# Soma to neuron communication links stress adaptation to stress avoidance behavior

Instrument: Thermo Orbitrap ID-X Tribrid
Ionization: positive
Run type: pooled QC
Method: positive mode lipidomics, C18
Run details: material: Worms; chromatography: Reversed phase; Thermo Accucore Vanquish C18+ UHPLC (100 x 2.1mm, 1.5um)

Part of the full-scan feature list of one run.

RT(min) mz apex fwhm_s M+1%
21.70 930.884 1.6e6 15 76
21.70 1019.974 7.4e5 12 32
21.70 1012.926 5.1e5 17 76
21.70 540.447 3.6e5 305 -
21.70 1024.926 3.3e5 12 71
21.72 974.946 9.5e5 12 73
21.72 988.962 5.5e5 8 71
21.72 945.901 5.4e5 12 -
21.72 480.396 3.1e5 109 -
21.72 909.824 2.8e5 6 -
21.72 1038.940 2.7e5 12 69
21.72 965.851 2.5e5 11 92
21.75 1044.989 1.0e6 14 72
21.75 1051.945 1.7e5 12 99
21.77 1059.004 5.2e5 9 73
21.77 979.866 3.0e5 8 63
21.80 288.253 7.9e5 290 -
21.80 920.896 5.6e5 8 59
21.80 256.263 4.5e5 291 19
21.80 1026.942 4.2e5 15 65
21.80 946.914 3.0e5 12 70
21.80 1064.957 1.9e5 6 88
21.80 465.377 1.6e5 286 -
21.82 1014.942 1.2e6 8 78
21.82 279.159 8.3e5 303 -
21.82 1033.989 2.8e5 20 40
21.82 284.295 2.7e5 157 -
21.85 1263.187 9.3e5 6 97
21.85 1040.957 3.2e5 8 67
21.85 904.832 3.1e5 30 -
21.85 1048.007 2.2e5 9 36
21.85 371.315 1.5e5 294 -
21.85 1054.972 1.5e5 14 102
21.87 263.269 2.8e5 304 -
21.90 993.882 1.7e5 9 74
21.92 1239.098 4.0e5 6 87
21.92 1073.021 2.7e5 12 78
21.95 1028.957 8.5e5 15 70
21.95 1087.036 2.0e5 8 67
21.95 1007.898 1.9e5 8 67
21.98 1042.973 6.4e5 7 85
21.98 1253.115 2.9e5 8 98
21.98 920.900 2.1e5 7 74
21.98 1056.988 1.9e5 20 100
22.00 280.162 1.5e5 299 -
22.03 1331.249 2.1e5 7 121
22.05 1005.961 6.7e5 9 41
22.11 1267.130 1.6e5 13 111
22.13 1030.973 1.6e6 16 71
22.13 1059.005 4.3e5 9 79
22.13 1281.146 2.0e5 5 99
22.16 1044.989 1.0e6 6 80
22.16 1073.020 2.8e5 6 77
22.16 1071.005 1.8e5 5 82
22.21 1163.052 1.5e5 6 88
22.24 1033.992 2.6e5 6 38
22.36 1073.021 2.3e5 5 81
22.43 1191.084 2.7e5 5 89
22.67 1219.115 2.1e5 5 89
24.11 890.816 1.6e5 2 -
25.75 450.357 1.9e5 282 -
25.87 449.337 5.9e5 164 30
25.89 414.269 3.8e5 200 -
26.09 413.266 1.4e6 205 -
26.18 310.235 1.8e5 219 -
26.20 437.345 5.9e5 279 16
26.35 281.952 3.2e5 5 -
26.35 597.010 3.1e5 5 -
26.35 363.955 2.7e5 5 -
26.35 262.981 2.5e5 6 -
26.38 351.001 1.1e6 6 -
26.38 515.007 1.1e6 6 11
26.38 280.954 5.6e5 7 -
26.38 362.957 4.9e5 6 -
26.38 556.996 4.3e5 6 -
26.38 271.973 3.8e5 7 -
26.38 296.208 2.9e5 5 -
26.38 284.972 2.8e5 6 -
26.38 340.234 2.6e5 5 -
26.38 344.984 2.3e5 6 -
26.38 282.950 2.3e5 8 -
26.38 364.953 2.1e5 6 -
26.38 271.115 2.0e5 30 -
26.38 444.960 1.7e5 6 -
26.38 284.993 1.6e5 6 -
